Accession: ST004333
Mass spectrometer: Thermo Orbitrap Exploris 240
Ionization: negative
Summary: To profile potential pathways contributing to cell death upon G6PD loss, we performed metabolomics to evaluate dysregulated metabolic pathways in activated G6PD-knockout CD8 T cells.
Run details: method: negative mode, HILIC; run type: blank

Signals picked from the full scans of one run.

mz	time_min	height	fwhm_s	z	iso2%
100.986	8.38	1.4e5	11	-	-
141.017	8.45	9.8e5	7	-	-
228.932	8.45	3.4e5	30	-	-
172.958	8.45	1.9e5	32	-	-
127.001	8.53	5.0e5	49	1	-
127.001	8.62	5.2e5	25	1	-
94.981	8.68	4.1e5	16	-	-
141.017	8.71	1.9e6	18	-	-
89.024	8.71	4.0e5	35	-	-
99.006	8.71	3.2e5	21	-	-
181.009	8.71	2.4e5	20	-	-
217.003	8.71	2.4e5	16	1	-
201.025	8.74	1.3e5	25	1	10
155.002	8.74	1.2e5	35	-	-
141.017	8.80	1.9e6	7	-	-
204.913	8.80	2.0e5	25	-	-
115.004	8.80	1.7e5	7	-	-
119.035	8.86	2.6e5	14	-	-
144.975	8.86	2.4e5	12	-	-
272.922	8.89	1.4e5	369	1	-
94.981	8.91	4.6e5	10	-	-
99.006	8.91	4.1e5	9	1	-
89.024	8.91	3.1e5	10	-	-
204.971	8.91	3.0e5	79	1	-
181.009	8.91	2.7e5	14	-	-
270.943	8.91	2.0e5	331	-	-
188.939	8.94	7.6e5	14	-	-
228.932	8.94	3.6e5	14	-	-
204.913	8.94	2.2e5	9	1	6
100.986	8.94	2.1e5	14	-	-
172.958	8.94	2.0e5	9	-	-
172.958	9.06	2.2e5	50	-	-
141.017	9.12	1.5e6	11	-	-
99.006	9.21	3.0e5	13	-	-
94.981	9.27	6.7e5	60	-	-
89.024	9.27	3.2e5	23	-	-
228.932	9.39	3.4e5	49	-	-
99.006	9.57	3.4e5	26	-	-
141.017	9.60	2.0e6	31	-	-
89.024	9.60	3.4e5	21	-	-
181.009	9.72	2.6e5	58	-	-
89.024	9.80	3.4e5	7	-	-
89.024	10.06	3.8e5	17	-	-
99.006	10.06	3.2e5	33	-	-
141.017	10.09	3.0e6	7	-	-
217.003	10.09	4.8e5	24	-	-
89.024	10.14	3.9e5	7	-	-
94.981	10.17	3.9e5	8	-	-
99.006	10.23	3.3e5	11	-	-
234.976	10.23	1.2e5	40	1	35
141.017	10.25	3.5e6	10	1	1
217.003	10.25	7.0e5	10	1	1
89.024	10.25	4.1e5	8	-	-
156.991	10.25	1.1e5	56	-	-
246.981	10.25	1.1e5	147	-	-
201.026	10.28	3.2e5	27	1	12
235.974	10.28	1.7e5	34	1	-
174.992	10.28	1.2e5	32	1	-
119.035	10.31	3.7e5	15	-	-
99.006	10.31	3.1e5	7	-	-
115.004	10.31	1.4e5	7	-	-
204.971	10.42	2.7e5	65	-	-
144.975	10.42	2.5e5	290	-	-
99.006	10.45	4.2e5	21	-	-
100.986	10.48	2.0e5	26	-	-
116.035	10.48	1.2e5	9	-	-
228.932	10.50	2.8e5	36	-	-
187.098	10.50	1.5e5	9	-	-
94.981	10.53	6.9e5	27	-	-
165.019	10.53	3.0e5	10	1	-
121.030	10.53	2.6e5	314	1	-
188.939	10.62	6.7e5	53	-	-
172.958	10.68	2.2e5	21	-	-
94.981	10.71	7.4e5	9	-	-
94.981	10.80	7.7e5	5	-	-
99.006	10.80	3.3e5	11	1	-
99.006	10.86	3.4e5	27	-	-
94.981	10.92	7.8e5	23	-	-
228.932	10.92	2.9e5	31	-	-
172.958	10.92	2.2e5	31	-	-
100.986	11.01	1.8e5	23	-	-
122.968	11.10	1.1e5	167	-	-
112.986	11.16	3.0e5	36	-	-
155.002	11.16	2.2e5	135	-	-
119.017	11.16	1.5e5	216	-	-
99.006	11.25	3.1e5	14	-	-
94.981	11.28	8.0e5	40	-	-
89.024	11.31	2.8e5	25	-	-
171.139	11.31	1.2e5	464	1	-
228.932	11.40	2.8e5	47	-	-
100.986	11.40	1.8e5	50	-	-
141.017	11.61	1.5e6	14	-	-
112.986	11.61	2.8e5	7	-	-
172.958	11.67	2.1e5	47	-	-
112.986	11.70	2.8e5	120	-	-
99.006	11.73	3.6e5	16	-	-
94.981	11.82	7.0e5	21	-	-
99.006	11.82	3.5e5	16	-	-
89.024	11.85	3.0e5	22	-	-
127.001	11.88	1.3e5	78	-	-
